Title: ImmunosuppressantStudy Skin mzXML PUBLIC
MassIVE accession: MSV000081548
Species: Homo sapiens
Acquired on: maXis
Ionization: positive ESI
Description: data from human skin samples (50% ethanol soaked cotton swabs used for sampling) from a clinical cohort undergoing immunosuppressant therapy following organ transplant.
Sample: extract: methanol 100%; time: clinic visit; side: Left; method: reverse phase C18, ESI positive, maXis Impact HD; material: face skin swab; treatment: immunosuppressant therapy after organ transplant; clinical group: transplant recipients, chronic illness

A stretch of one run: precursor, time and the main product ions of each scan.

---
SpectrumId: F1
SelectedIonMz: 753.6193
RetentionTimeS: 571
mz_values: [123.073, 135.114, 139.076, 167.107, 183.095, 187.112, 193.121, 227.203, 263.167, 283.261, 284.265, 285.271, 299.196, 312.297, 417.227, 469.290, 497.321, 505.331, 750.598, 751.535, 751.597, 753.619]
intensity_values: [22, 33, 22, 28, 22, 27, 38, 29, 31, 67, 59, 33, 27, 24, 31, 59, 37, 25, 33, 34, 81, 1000]

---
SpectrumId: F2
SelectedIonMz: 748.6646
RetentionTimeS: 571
mz_values: [80.945, 133.084, 149.093, 223.132, 269.245, 281.241, 283.155, 283.263, 284.266, 291.188, 295.260, 299.172, 309.278, 311.294, 345.242, 361.238, 445.300, 461.419, 463.258, 745.541, 746.521, 748.664]
intensity_values: [34, 32, 39, 46, 46, 35, 36, 1000, 420, 37, 35, 32, 85, 115, 30, 38, 32, 30, 40, 111, 76, 65]

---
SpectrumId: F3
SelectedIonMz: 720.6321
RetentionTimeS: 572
mz_values: [94.076, 133.083, 149.095, 177.088, 179.105, 255.231, 256.235, 257.238, 269.245, 270.252, 283.263, 283.343, 284.266, 285.273, 286.277, 295.151, 297.280, 379.247, 405.218, 717.543, 718.547, 720.623]
intensity_values: [33, 40, 29, 30, 36, 495, 90, 48, 228, 52, 1000, 30, 273, 35, 47, 32, 133, 32, 39, 118, 46, 72]

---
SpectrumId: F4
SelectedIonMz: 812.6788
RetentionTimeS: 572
mz_values: [113.134, 117.090, 167.102, 195.136, 207.140, 223.129, 227.202, 228.207, 233.170, 255.231, 256.234, 283.266, 307.154, 313.312, 427.291, 501.288, 503.297, 531.333, 573.454, 809.619, 810.599, 810.663]
intensity_values: [75, 61, 67, 55, 71, 79, 101, 65, 62, 1000, 273, 82, 58, 93, 60, 93, 96, 73, 58, 75, 101, 127]

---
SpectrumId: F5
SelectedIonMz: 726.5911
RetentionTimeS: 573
mz_values: [109.097, 121.064, 149.095, 151.077, 151.111, 193.117, 203.129, 221.154, 245.196, 265.141, 283.267, 359.216, 361.232, 377.228, 403.244, 415.210, 417.225, 445.258, 457.371, 469.285, 689.531, 726.592]
intensity_values: [92, 107, 101, 104, 116, 97, 84, 114, 84, 117, 127, 94, 87, 99, 148, 87, 146, 86, 87, 168, 117, 1000]

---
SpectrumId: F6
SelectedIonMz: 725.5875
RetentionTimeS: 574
mz_values: [145.101, 151.113, 193.125, 207.137, 209.123, 227.135, 255.231, 269.245, 283.266, 295.151, 313.172, 341.212, 359.223, 360.229, 361.235, 377.234, 415.209, 417.225, 469.299, 723.494, 723.558, 725.587]
intensity_values: [98, 95, 107, 93, 105, 98, 164, 199, 107, 140, 92, 112, 150, 95, 92, 95, 128, 105, 119, 116, 123, 1000]

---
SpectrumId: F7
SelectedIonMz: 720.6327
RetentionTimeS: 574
mz_values: [95.089, 139.109, 167.113, 183.104, 205.125, 241.216, 255.231, 256.239, 269.248, 283.263, 284.264, 297.277, 359.221, 377.232, 379.248, 393.222, 433.288, 561.357, 604.477, 717.527, 718.526, 718.561]
intensity_values: [77, 81, 100, 114, 81, 287, 412, 106, 136, 1000, 227, 83, 113, 109, 144, 86, 90, 83, 79, 271, 167, 160]

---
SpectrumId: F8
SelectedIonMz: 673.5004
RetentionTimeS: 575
mz_values: [109.101, 151.106, 161.093, 255.231, 269.248, 283.263, 284.262, 333.167, 334.168, 347.219, 359.183, 359.218, 361.199, 361.234, 385.233, 386.238, 387.210, 387.241, 389.230, 670.502, 671.490, 673.498]
intensity_values: [65, 94, 55, 61, 63, 212, 63, 348, 112, 56, 60, 88, 183, 138, 62, 63, 66, 60, 149, 101, 301, 1000]

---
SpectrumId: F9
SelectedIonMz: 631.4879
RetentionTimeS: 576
mz_values: [85.108, 119.088, 133.085, 147.103, 221.053, 249.150, 257.272, 283.261, 307.000, 307.185, 317.168, 319.187, 320.191, 321.193, 343.194, 343.223, 345.203, 346.213, 347.218, 376.257, 629.470, 631.487]
intensity_values: [73, 85, 61, 68, 65, 80, 66, 151, 70, 165, 95, 1000, 165, 65, 63, 63, 165, 78, 434, 85, 330, 454]

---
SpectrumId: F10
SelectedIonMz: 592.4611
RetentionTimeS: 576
mz_values: [102.065, 102.125, 125.059, 137.101, 151.059, 157.088, 211.152, 219.173, 221.115, 241.217, 255.218, 305.173, 311.208, 319.220, 333.197, 471.436, 531.514, 545.414, 575.399, 589.440, 590.481, 592.461]
intensity_values: [131, 123, 163, 230, 123, 127, 143, 123, 214, 123, 127, 159, 135, 171, 171, 131, 127, 179, 139, 163, 210, 1000]

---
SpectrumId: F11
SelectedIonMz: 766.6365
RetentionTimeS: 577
mz_values: [151.113, 169.198, 177.114, 177.165, 181.083, 183.103, 207.136, 227.203, 228.202, 241.216, 255.231, 256.234, 267.133, 269.245, 283.264, 445.297, 463.304, 485.287, 514.328, 763.574, 764.552, 766.636]
intensity_values: [44, 53, 77, 36, 42, 41, 40, 185, 53, 75, 1000, 225, 43, 41, 79, 82, 41, 75, 36, 84, 65, 63]

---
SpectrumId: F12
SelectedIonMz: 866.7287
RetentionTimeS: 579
mz_values: [89.059, 109.098, 117.090, 133.085, 255.121, 255.233, 256.242, 269.248, 270.253, 283.263, 284.266, 285.271, 297.280, 311.297, 312.300, 317.170, 527.335, 583.324, 863.612, 863.636, 864.648, 866.730]
intensity_values: [54, 73, 43, 73, 49, 147, 46, 359, 97, 1000, 256, 52, 73, 133, 78, 45, 44, 48, 54, 53, 45, 169]
